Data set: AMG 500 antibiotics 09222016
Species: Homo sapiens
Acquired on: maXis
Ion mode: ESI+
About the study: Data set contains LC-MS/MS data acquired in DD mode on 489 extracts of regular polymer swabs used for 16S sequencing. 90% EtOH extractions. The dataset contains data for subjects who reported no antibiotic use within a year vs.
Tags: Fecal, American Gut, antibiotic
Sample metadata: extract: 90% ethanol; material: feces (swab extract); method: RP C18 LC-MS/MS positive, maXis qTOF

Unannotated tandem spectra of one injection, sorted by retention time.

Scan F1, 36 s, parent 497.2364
437.2351 3
438.2370 1
495.2421 31
497.2365 100

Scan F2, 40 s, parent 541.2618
86.0952 1
150.0517 1
193.0958 1
445.6818 1
481.2632 4
482.2605 1
495.2553 1
497.2227 2
539.2707 29
541.2613 100

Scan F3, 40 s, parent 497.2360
177.1160 2
241.0799 3
271.1294 3
391.8997 2
402.2490 2
437.2371 18
438.2405 10
448.1623 2
495.2419 100
497.2365 76

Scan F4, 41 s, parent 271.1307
113.9609 4
135.0529 4
152.0741 3
163.0260 10
181.0391 6
207.0530 11
233.0672 10
249.1092 5
251.0804 11
271.1305 100

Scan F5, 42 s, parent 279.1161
89.0577 26
105.0337 26
120.0796 32
138.0353 31
147.0425 35
178.9999 55
182.0592 32
204.0716 100
235.0907 60
249.0409 82

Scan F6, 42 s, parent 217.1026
84.9602 16
120.0776 8
143.0706 12
144.0803 100
155.0707 23
173.0785 15
198.1780 9
199.0639 10
205.9372 11
217.1007 27

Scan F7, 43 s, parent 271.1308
118.9400 5
145.0173 9
161.0688 7
163.0244 15
183.0818 7
207.0533 10
233.0706 6
249.1167 20
251.0778 19
271.1291 100

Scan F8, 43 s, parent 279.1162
116.9621 34
120.0830 44
134.9752 27
144.9942 19
147.0381 100
178.9975 28
204.0724 29
205.0117 26
227.1092 22
249.0353 22

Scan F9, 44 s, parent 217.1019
84.9598 25
89.0610 14
128.9912 19
130.0847 14
144.0791 100
156.0754 13
161.0459 15
171.0868 26
173.0765 40
217.1037 99

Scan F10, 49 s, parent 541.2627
185.0867 2
481.2651 19
482.2585 4
539.2680 100
541.2659 56

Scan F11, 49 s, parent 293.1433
129.0710 9
130.0655 10
161.0534 10
177.0420 9
181.0350 9
183.0741 9
207.0533 12
216.1245 10
243.9340 8
293.1437 100

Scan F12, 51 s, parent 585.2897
112.0487 1
243.1196 2
260.0143 1
275.1115 2
407.1855 2
495.2424 2
525.2917 5
541.7751 2
583.2944 63
585.2876 100

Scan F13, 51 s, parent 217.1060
107.0925 13
109.0674 12
111.0501 10
130.0771 13
143.1136 11
149.0626 12
172.0791 10
173.0796 57
199.0834 10
217.1039 100

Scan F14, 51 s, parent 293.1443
89.0589 5
120.0848 5
145.0218 5
161.0674 10
163.0247 8
189.0443 6
207.0532 16
216.0269 5
251.0786 13
293.1434 100

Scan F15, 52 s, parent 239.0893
144.0826 6
158.9406 5
163.0307 6
175.0073 6
192.9650 5
193.0155 7
195.1164 5
216.0245 17
225.1445 8
239.0904 100

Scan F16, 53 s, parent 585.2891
229.1532 2
507.2752 2
525.2908 6
583.2941 66
585.2882 100

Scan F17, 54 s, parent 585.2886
319.1365 1
525.2839 5
583.2924 58
585.2877 100

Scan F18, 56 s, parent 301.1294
89.0582 67
143.1165 100
147.0368 53
160.0462 66
178.9999 37
182.0576 66
204.0715 91
205.0163 47
285.1238 36
293.0678 39

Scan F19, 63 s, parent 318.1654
86.0941 7
89.0594 14
143.0002 8
151.0437 5
156.8907 6
211.1608 5
253.0444 5
272.1289 5
302.2054 5
318.1656 100

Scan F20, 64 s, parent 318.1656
89.0578 14
107.0669 12
133.0836 9
157.1332 21
185.1270 19
196.1225 10
205.9656 10
207.0615 9
211.2157 10
318.1650 100

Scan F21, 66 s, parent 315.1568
89.0583 14
132.0727 8
132.1030 7
145.0169 8
153.1363 6
157.1345 12
163.0280 8
207.0509 13
251.0793 20
315.1561 100

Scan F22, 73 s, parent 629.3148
199.1057 1
215.1387 2
219.0289 2
328.8013 2
555.4850 2
569.3152 6
627.3203 69
629.3163 100

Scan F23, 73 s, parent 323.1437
89.0570 48
147.0378 73
160.0452 66
179.0006 100
182.0595 94
204.0695 83
205.0164 68
223.0247 55
249.0412 62
257.1027 62

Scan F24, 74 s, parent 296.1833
80.0541 28
89.0593 100
102.0675 54
111.0724 11
124.0808 11
133.0852 71
134.0880 10
146.0936 11
155.0979 24
177.1097 26

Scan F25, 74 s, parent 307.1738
89.0587 89
133.0828 47
144.0773 77
164.0673 42
175.1009 23
177.1131 100
221.1365 27
239.1470 27
267.0189 27
271.8075 30

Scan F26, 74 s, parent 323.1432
138.0312 35
147.0375 74
178.9950 36
182.0589 49
204.0715 100
205.0156 35
223.0231 34
249.0376 31
277.0908 35
293.0673 34

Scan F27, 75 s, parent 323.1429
87.0453 35
129.1002 37
147.0372 72
160.0444 53
182.0571 52
204.0757 100
235.0931 31
249.0404 30
255.0176 32
323.1450 45

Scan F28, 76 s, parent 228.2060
114.9715 18
128.9523 24
141.9614 18
155.9740 13
159.9673 18
164.1154 12
181.9514 100
186.9569 39
194.9935 13
204.9586 57

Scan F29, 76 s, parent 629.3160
427.9767 2
532.2493 2
569.3138 7
570.3158 5
627.3209 100
629.3174 96

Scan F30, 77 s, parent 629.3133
109.0999 2
172.0484 3
276.1123 3
348.0795 3
356.1026 3
569.3137 7
570.3224 4
627.2159 4
627.3174 100
629.3170 68

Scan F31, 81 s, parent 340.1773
81.0331 4
89.0627 6
121.0677 4
123.0541 3
133.0816 4
136.0781 4
218.0842 3
241.0352 4
281.1354 3
340.1795 100

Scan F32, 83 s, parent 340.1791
84.9602 4
89.0612 7
133.0898 5
137.0606 3
158.9974 3
166.0942 4
207.0506 4
296.1570 4
338.1724 4
340.1781 100

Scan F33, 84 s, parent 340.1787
89.0583 4
102.0654 2
133.0843 4
134.0912 4
142.0961 2
144.0788 3
175.1417 2
186.0082 2
338.1762 4
340.1793 100

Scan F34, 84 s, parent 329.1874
89.0591 100
90.0645 12
116.0751 16
131.0751 16
133.0850 27
177.1143 20
180.9803 12
204.9412 18
238.1545 13
265.0463 12

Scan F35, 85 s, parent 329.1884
88.0419 27
89.0610 100
133.0847 83
144.0787 53
164.9983 19
166.0898 42
174.9919 21
177.1115 27
187.1058 19
289.1721 19

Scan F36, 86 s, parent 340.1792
89.0597 4
133.0901 3
136.0791 2
149.0576 2
252.0936 2
296.7134 2
317.9991 2
327.0917 2
338.1722 8
340.1794 100

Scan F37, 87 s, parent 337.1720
89.0590 20
122.0621 10
174.0036 12
177.0952 12
188.1008 11
224.1251 11
241.1117 12
251.0792 15
309.3769 10
337.1722 100

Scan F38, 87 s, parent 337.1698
89.0609 22
120.0815 14
145.0149 10
163.0289 9
177.1108 12
188.1047 11
207.0573 17
235.1185 10
277.0940 14
337.1692 100

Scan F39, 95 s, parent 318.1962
80.0534 15
89.0591 100
102.0679 21
124.0801 31
133.0848 71
134.0886 8
142.0933 5
155.0970 6
164.1040 5
177.1114 26

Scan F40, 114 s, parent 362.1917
89.0588 9
124.0727 4
133.0842 8
144.0777 5
177.1104 8
221.1359 4
249.3158 4
294.0628 5
360.6708 6
362.1920 100

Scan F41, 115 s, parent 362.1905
86.0942 3
102.0678 3
133.0841 13
166.0928 5
175.1009 4
197.0117 4
251.0740 3
359.6886 10
360.1909 10
362.1908 100

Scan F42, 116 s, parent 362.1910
124.0815 6
133.0826 7
145.0653 5
182.0606 5
207.0522 8
224.1517 6
282.1665 5
342.1441 5
360.1845 12
362.1927 100

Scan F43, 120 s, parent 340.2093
80.0539 27
89.0594 100
102.0678 14
111.0703 6
124.0810 28
133.0851 87
134.0890 10
146.0937 15
155.0964 9
177.1128 25

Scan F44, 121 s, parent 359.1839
86.0963 25
89.0583 47
107.0654 16
133.0875 35
166.0933 21
189.0425 22
199.1796 20
227.1719 33
251.0797 50
359.1860 100

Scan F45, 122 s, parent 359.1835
89.0601 36
133.0874 23
145.0172 16
177.1126 28
189.0428 15
207.0528 19
233.0671 28
337.1671 16
357.1741 15
359.1812 100

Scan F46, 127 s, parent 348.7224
80.0518 25
87.0428 25
89.0595 100
102.0693 14
124.0840 16
133.0848 72
155.1004 15
166.0909 35
177.1151 20
221.1424 15

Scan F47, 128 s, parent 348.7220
89.0587 100
102.0661 27
124.0805 11
133.0848 88
155.1010 9
166.0903 8
177.1145 20
188.1066 6
221.1361 9
283.9977 6

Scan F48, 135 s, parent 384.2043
80.0539 2
89.0582 14
102.0701 3
133.0849 8
144.0774 4
177.1096 5
191.0697 2
381.6995 5
382.2006 2
384.2036 100

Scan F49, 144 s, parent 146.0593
118.0650 100
120.9798 14
122.0209 8
146.0575 66

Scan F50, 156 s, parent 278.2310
86.0974 10
110.0700 10
122.0980 10
132.1010 12
154.0569 9
156.1761 9
174.0964 10
186.1872 39
265.0732 10
278.2340 100

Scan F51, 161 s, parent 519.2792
89.0606 11
119.0834 5
133.0852 5
137.0596 8
147.1170 6
462.2749 7
501.3317 5
516.2670 10
517.2884 8
519.2768 100

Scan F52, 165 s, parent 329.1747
91.0526 13
107.0832 20
125.0962 16
147.1177 16
183.0779 13
196.0801 13
253.1219 23
294.1510 13
327.2559 20
329.1768 100

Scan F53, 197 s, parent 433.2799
109.0996 4
137.0452 100
213.1645 4
367.3010 4
413.3053 29
414.3140 6
415.2728 47
416.2724 15
431.2731 8
433.2806 28

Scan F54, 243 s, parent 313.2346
86.0970 8
131.0491 8
141.0722 18
161.0761 8
166.0585 8
169.0628 16
187.1515 7
265.1958 10
268.1085 8
313.2324 100

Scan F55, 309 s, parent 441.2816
95.0849 2
112.0863 2
116.0713 4
158.0912 3
175.1183 5
380.3153 2
422.3375 2
423.3318 2
439.3633 70
441.2813 100

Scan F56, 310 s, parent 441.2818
112.0883 2
116.0683 3
136.0737 2
158.0906 5
175.1188 8
182.0784 4
380.3156 2
422.3419 2
439.3643 76
441.2807 100

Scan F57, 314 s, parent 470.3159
85.1006 4
89.0591 13
95.0857 4
133.0847 5
188.1050 8
283.2632 100
284.2655 21
285.2648 8
421.2341 4
467.3008 4

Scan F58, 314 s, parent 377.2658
95.0852 3
109.0992 3
118.0827 3
119.0693 3
119.0860 3
255.2329 100
256.2379 13
338.2074 3
357.2796 3
377.2672 100

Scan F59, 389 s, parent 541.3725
83.0846 5
231.0899 4
256.2507 3
257.1016 4
265.2568 4
275.1087 9
275.2563 4
538.4340 3
539.3937 5
541.3720 100

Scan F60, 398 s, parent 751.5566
199.1689 96
200.1722 11
227.2001 100
228.2040 15

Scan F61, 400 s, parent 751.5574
171.1376 28
172.1416 3
199.1687 100
200.1713 13
227.2000 97
228.2043 14
255.2313 32
256.2354 5

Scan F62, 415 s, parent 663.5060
199.1693 97
200.1729 10
227.2003 100
228.2032 13
339.3252 3

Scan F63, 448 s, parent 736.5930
117.0900 4
143.1065 8
175.1326 4
199.1703 4
227.2004 39
228.2043 5
311.2970 6
367.3557 5
733.4888 3
736.5942 100

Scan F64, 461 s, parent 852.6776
149.0214 1
171.1374 8
227.1999 20
228.2053 3
255.2320 23
256.2370 3
311.2937 7
312.2978 2
807.9969 3
852.6760 100

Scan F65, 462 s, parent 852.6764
149.0251 3
171.1386 5
175.1320 3
199.1690 7
227.2011 19
255.2321 14
283.2643 6
311.2912 4
807.9958 4
852.6779 100

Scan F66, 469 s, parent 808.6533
227.2000 17
228.2026 2
255.2322 18
256.2363 5
283.2638 10
284.2664 3
311.2936 11
312.2971 2
804.7029 3
808.6508 100

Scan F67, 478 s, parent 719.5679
199.1688 2
227.2006 97
228.2042 13
255.2315 100
256.2349 17
283.2634 3

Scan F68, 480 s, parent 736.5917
199.1680 39
200.1735 4
227.1994 100
228.2039 12
255.2317 87
256.2355 17
257.2386 3
283.2628 45
284.2645 6
736.5928 62

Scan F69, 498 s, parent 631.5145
120.0813 4
166.0861 13
199.1702 9
227.2000 90
228.2031 14
255.2318 100
256.2364 12
283.2623 7
430.3333 7

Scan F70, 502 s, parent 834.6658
95.0856 2
227.2002 100
228.2032 16
299.1399 3
309.2784 91
310.2834 15
311.2894 3
832.7278 3
834.6674 52

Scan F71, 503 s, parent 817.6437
227.1999 100
228.2038 14
309.2787 68
310.2823 12
636.5903 2
654.5953 7
813.6082 29
814.6127 23
815.6173 10

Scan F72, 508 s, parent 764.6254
227.2007 100
228.2038 13
255.2317 67
256.2334 10
283.2629 99
284.2671 20
764.6259 55

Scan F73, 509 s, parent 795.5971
204.0858 1
227.2003 7
228.2036 3
283.2634 2
309.2790 4
310.2816 2
791.6517 2
792.6540 16
793.6589 7
795.5957 100

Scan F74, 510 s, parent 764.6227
199.1679 42
227.2005 92
228.2053 15
255.2308 25
256.2351 7
283.2638 100
284.2637 16
311.2950 49
312.2921 5
764.6248 65

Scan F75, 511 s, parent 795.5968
117.0899 1
204.0869 1
227.2012 4
228.2045 2
309.2777 3
310.2823 2
791.6485 2
792.6567 3
793.6605 2
795.5972 100

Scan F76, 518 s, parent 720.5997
199.1702 12
227.1994 100
228.2030 9
255.2314 52
256.2350 6
283.2640 90
284.2662 25
285.2729 3
311.2981 5
720.6032 35

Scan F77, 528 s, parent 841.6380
227.1998 2
255.2306 4
256.2354 2
283.2628 4
284.2664 3
311.2944 2
312.2977 1
837.6855 4
838.6902 2
841.6378 100

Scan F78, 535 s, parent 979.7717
255.2322 11
283.2634 100
284.2672 18
285.2688 3
311.2950 9
415.3422 3

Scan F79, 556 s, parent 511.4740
89.0059 57
105.0003 11
143.0156 100
161.0252 15
229.2180 11
230.2184 11
247.2374 15
265.2519 24
329.2167 18
490.4858 16

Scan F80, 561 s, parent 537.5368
119.0884 3
121.1011 3
237.2204 4
281.2963 32
282.2796 100
283.2805 18
284.2888 5
299.3063 58
300.3079 9
537.5368 66

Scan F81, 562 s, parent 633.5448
171.1319 2
201.2386 2
310.1593 2
311.3016 2
323.2603 4
324.2638 2
631.3966 4
631.4419 3
631.5256 43
633.5455 100

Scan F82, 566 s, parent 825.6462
256.2477 1
283.2639 6
284.2645 4
311.2949 1
569.4050 1
821.6869 3
822.7023 1
825.6447 100

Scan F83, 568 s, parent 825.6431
283.2620 3
284.2663 2
285.2753 1
569.4323 1
646.6019 1
646.6362 1
809.7062 1
821.6986 2
822.6855 1
825.6459 100

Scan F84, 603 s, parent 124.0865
79.0505 5
124.0860 100

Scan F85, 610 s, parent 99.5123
87.0034 47
88.0042 32
96.0088 28
97.0087 100
98.0057 12

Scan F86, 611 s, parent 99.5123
83.0921 2
87.0035 15
87.0507 2
88.0045 27
96.0098 12
97.0098 100
97.0748 3
98.0073 10

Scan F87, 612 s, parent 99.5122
78.9979 5
87.0038 15
88.0054 33
89.0033 5
90.9468 6
92.9518 5
95.8700 6
96.0088 36
97.0090 100
98.0094 11

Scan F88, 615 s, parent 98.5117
86.0062 14
87.0038 52
88.9525 20
89.9514 9
95.0124 36
96.0087 100

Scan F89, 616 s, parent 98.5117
77.9985 11
86.0047 11
87.0054 100
90.9432 8
95.0124 12
96.0068 35
97.0089 20

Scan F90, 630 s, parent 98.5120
87.0039 63
88.0064 15
95.0113 15
96.0104 100

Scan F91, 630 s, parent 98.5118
86.9207 10
87.0050 59
88.9514 8
89.9522 15
95.0148 16
96.0096 100

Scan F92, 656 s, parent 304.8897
195.8710 22
208.8818 22
215.9000 39
226.8879 29
235.8718 23
253.8808 100
263.9011 29
276.8993 55
280.8680 37
281.8758 43

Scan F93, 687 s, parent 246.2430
114.9711 9
124.0889 11
138.0674 11
191.1817 6
212.0680 12
246.2434 100

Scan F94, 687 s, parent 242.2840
143.0835 11
201.1850 11
222.6020 15
242.2806 100

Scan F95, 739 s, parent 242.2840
85.0992 5
242.2845 100

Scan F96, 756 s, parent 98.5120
87.0043 100
95.0109 9
96.0091 76

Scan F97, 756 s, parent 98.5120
86.0051 10
87.0040 36
90.9487 11
95.0097 13
96.0098 100
96.0632 13
96.1338 18

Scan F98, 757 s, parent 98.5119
77.9958 15
78.0890 3
86.0073 18
87.0044 100
93.9582 7
95.0140 13
96.0096 77
97.0097 8

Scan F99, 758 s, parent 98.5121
86.0071 9
87.0041 100
88.0046 11
95.0099 10
96.0106 74
97.0082 42

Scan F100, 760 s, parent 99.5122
78.0027 15
87.0050 85
92.9473 15
93.9566 10
95.9955 22
96.0104 100
97.0087 70

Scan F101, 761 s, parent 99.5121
87.0045 54
89.0013 15
90.9454 10
96.0091 73
97.0101 100

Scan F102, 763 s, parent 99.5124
79.0010 8
87.0038 45
88.0069 19
90.9457 6
92.9468 6
96.0085 58
96.0681 4
96.9736 9
97.0085 100
98.0064 7
